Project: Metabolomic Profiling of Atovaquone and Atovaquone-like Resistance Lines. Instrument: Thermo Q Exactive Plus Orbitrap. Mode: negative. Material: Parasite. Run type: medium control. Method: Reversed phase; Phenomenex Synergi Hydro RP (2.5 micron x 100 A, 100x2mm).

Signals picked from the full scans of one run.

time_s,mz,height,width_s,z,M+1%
1159,652.491,2.9e5,5,1,35
1159,730.501,2.2e5,5,1,43
1159,386.327,1.8e5,6,-,-
1159,716.556,1.8e5,5,1,46
1159,663.507,1.6e5,5,1,39
1159,309.171,1.4e5,6,-,-
1159,663.470,1.3e5,7,1,36
1159,333.231,1.0e5,9,-,-
1159,622.553,9.1e4,5,1,52
1159,472.288,6.6e5,6,-,-
1159,449.263,3.8e5,7,1,24
1159,331.216,3.2e5,6,1,16
1159,667.502,3.0e5,7,1,41
1159,403.237,2.6e5,6,1,18
1159,467.185,2.4e5,6,1,21
1159,362.234,2.4e5,6,1,23
1159,320.223,2.3e5,7,1,27
1159,260.187,2.3e5,7,-,-
1159,430.256,1.3e5,6,-,-
1159,393.348,1.1e5,7,-,-
1159,425.219,9.5e4,5,-,-
1159,594.412,8.4e4,9,-,-
1159,418.354,8.4e4,6,-,-
1160,324.218,3.7e5,9,1,19
1160,453.370,3.0e5,8,1,30
1160,662.584,1.7e5,6,1,52
1160,325.213,1.7e5,17,-,-
1160,358.224,1.6e5,84,-,-
1160,672.459,1.6e5,4,1,41
1160,382.260,1.5e5,27,-,-
1160,719.533,9.3e4,6,1,42
1160,703.538,3.3e5,5,1,39
1160,304.192,2.6e5,6,1,18
1160,263.213,1.7e5,6,-,-
1160,717.518,1.3e5,6,1,44
1161,335.270,4.9e5,7,1,22
1162,636.532,3.8e5,5,1,38
1162,435.286,3.4e5,7,1,25
1162,373.244,1.3e5,9,-,-
1162,359.211,1.2e5,8,-,-
1163,536.370,5.2e5,6,1,32
1163,355.224,2.9e5,8,1,17
1163,280.179,2.0e5,5,-,-
1163,397.271,1.8e5,33,-,-
1163,566.417,1.7e5,5,1,31
1163,372.214,1.6e5,6,-,-
1163,469.328,1.5e5,7,1,26
1163,609.460,1.1e5,6,1,35
1163,355.297,9.9e4,20,-,-
1163,604.470,8.6e4,6,-,-
1164,349.250,6.4e5,8,1,20
1164,394.260,4.2e5,6,1,25
1164,374.216,3.0e5,6,1,13
1164,373.220,1.5e5,6,-,-
1164,409.271,1.5e5,11,1,26
1164,413.266,1.1e5,12,-,-
1164,304.169,9.8e4,7,-,-
1164,336.218,9.2e4,45,-,-
1164,636.460,8.5e4,11,-,-
1164,385.227,2.4e5,8,1,20
1164,385.307,1.8e5,8,1,25
1165,334.239,4.9e5,6,1,21
1165,350.195,2.5e5,6,1,17
1165,347.234,1.2e5,12,-,-
1165,537.391,1.1e5,5,-,-
1165,551.407,1.1e5,9,-,-
1165,568.433,8.9e4,12,-,-
1165,394.333,8.8e4,7,-,-
1166,371.255,3.2e5,9,1,23
1166,274.202,1.3e5,9,-,-
1166,316.249,3.4e5,6,1,22
1166,347.211,1.2e5,9,-,-
1167,305.208,1.6e5,6,-,-
1167,285.126,1.2e5,6,-,-
1167,393.968,1.0e5,6,-,-
1167,293.187,9.5e4,7,-,-
1168,323.271,2.2e5,6,1,20
1168,316.169,1.6e5,7,1,17
1168,375.242,9.1e4,9,-,-
1168,294.207,1.6e5,17,-,-
1170,278.176,6.3e5,6,1,17
1170,368.244,2.3e5,27,-,-
1170,330.184,2.3e5,6,1,20
1170,384.239,1.6e5,8,1,27
1170,251.153,8.9e4,5,-,-
1170,544.966,6.3e5,5,1,13
1170,330.229,5.2e5,12,1,20
1170,306.184,1.4e5,13,-,-
1170,526.459,1.3e5,19,-,-
1170,386.255,1.3e5,20,-,-
1170,526.495,8.5e4,6,1,35
1171,439.318,1.3e5,15,1,23
1171,457.365,1.2e5,11,1,26
1171,257.176,1.2e5,6,-,-
1171,318.229,1.0e5,16,-,-
1171,692.559,8.5e4,6,1,47
1172,471.361,1.2e5,7,-,-
1173,432.331,5.0e5,6,1,21
1173,252.161,3.4e5,6,1,15
1173,431.335,2.4e5,6,1,16
1173,515.368,2.3e5,6,1,27
1173,609.522,1.6e5,5,1,41
1173,290.176,1.4e5,7,-,-
1173,470.396,1.3e5,8,1,25
1173,514.371,1.2e5,6,-,-
1173,445.320,1.1e5,7,-,-
1173,395.244,1.0e5,6,-,-
1173,491.347,9.8e4,7,-,-
1173,270.207,6.1e5,15,1,18
1173,408.310,3.9e5,6,1,22
1173,387.328,3.8e5,6,-,-
1173,463.337,1.4e5,7,-,-
1173,328.249,1.3e5,8,-,-
1173,653.621,1.1e5,5,1,50
1173,422.295,1.0e5,6,-,-
1173,597.522,8.4e4,6,1,41
1174,277.144,3.9e5,5,1,17
1174,349.226,3.6e5,6,1,12
1174,314.939,2.3e5,6,1,13
1174,334.902,1.9e5,8,1,15
1174,313.250,1.8e5,15,1,19
1174,439.354,1.6e5,11,1,26
1174,332.905,1.4e5,8,-,-
1174,403.273,1.2e5,8,-,-
1174,350.897,1.2e5,5,-,-
1174,348.900,9.1e4,5,-,-
1175,314.234,1.9e5,7,1,21
1176,421.271,1.8e5,10,1,24
1176,487.300,1.2e5,5,-,-
1177,317.200,2.8e5,6,1,17
1177,412.271,1.5e5,35,1,23
1177,341.245,5.3e5,5,1,21
1177,424.344,1.0e5,7,-,-
1178,401.258,3.2e5,6,1,20
1178,256.192,2.4e5,7,1,15
1178,279.244,1.4e5,5,-,-
1178,365.281,1.3e5,8,1,23
1178,388.226,8.9e4,15,-,-
1179,401.339,6.7e5,9,-,-
1179,377.294,1.1e5,9,-,-
1180,316.249,6.4e5,6,1,18
1180,256.228,2.0e5,7,1,17
1180,292.205,1.8e5,6,-,-
1180,337.250,1.5e5,12,1,20
1180,338.234,1.5e5,22,1,24
1180,427.354,9.4e4,22,-,-
1181,309.255,1.0e5,7,-,-
1181,370.216,2.2e5,6,1,25
1181,512.407,1.8e5,5,1,30
1181,511.375,1.6e5,7,1,34
1181,596.464,1.1e5,6,1,32
1181,514.422,1.0e5,6,1,27
1182,565.422,5.6e5,6,1,29
1182,513.391,4.0e5,7,1,30
1182,487.412,3.9e5,4,1,28
1182,562.451,3.6e5,6,1,33
1182,515.406,3.2e5,8,-,-
1182,326.164,2.4e5,6,-,-
1182,424.307,2.0e5,5,1,23
1182,584.465,1.9e5,7,1,34
1182,529.422,1.7e5,5,1,20
1182,459.344,1.6e5,6,1,22
1182,350.216,1.6e5,6,-,-
1182,334.208,1.5e5,6,-,-
1182,572.501,1.2e5,6,1,34
1182,497.396,1.2e5,7,1,32
1182,369.312,1.1e5,8,-,-
1182,529.386,1.1e5,7,1,34
1182,568.433,1.0e5,6,1,32
1182,479.312,9.0e4,9,-,-
1182,539.406,8.8e4,5,-,-
1182,557.490,8.6e4,5,-,-
1182,544.433,8.5e4,5,-,-
1182,501.391,8.5e4,7,-,-
1183,291.197,3.2e5,6,1,12
1183,389.302,2.5e5,6,1,22
1183,288.135,1.2e5,6,-,-
1183,601.527,3.4e5,5,1,39
1183,582.449,2.2e5,6,1,35
1183,586.480,1.9e5,6,1,41
1183,531.401,1.5e5,5,1,26
1183,445.200,1.2e5,6,-,-
1183,370.344,1.1e5,7,-,-
1183,406.321,9.6e4,6,-,-
1184,430.365,6.6e5,7,1,23
1184,360.239,3.2e5,7,1,22
1184,279.208,2.3e5,8,1,17
1184,499.375,2.0e5,6,1,24
1184,567.438,1.5e5,7,1,31
1184,530.417,1.3e5,6,1,31
1184,565.470,1.2e5,6,1,34
1184,336.207,1.0e5,7,-,-
1184,387.287,9.2e4,36,-,-
1184,321.218,2.3e5,6,1,26
1184,583.433,1.2e5,7,1,30
1185,396.276,2.9e5,11,1,23
1185,352.250,2.2e5,16,1,25
1185,257.166,1.5e5,6,-,-
1185,535.373,1.5e5,5,1,31
1185,359.255,3.8e5,8,1,22
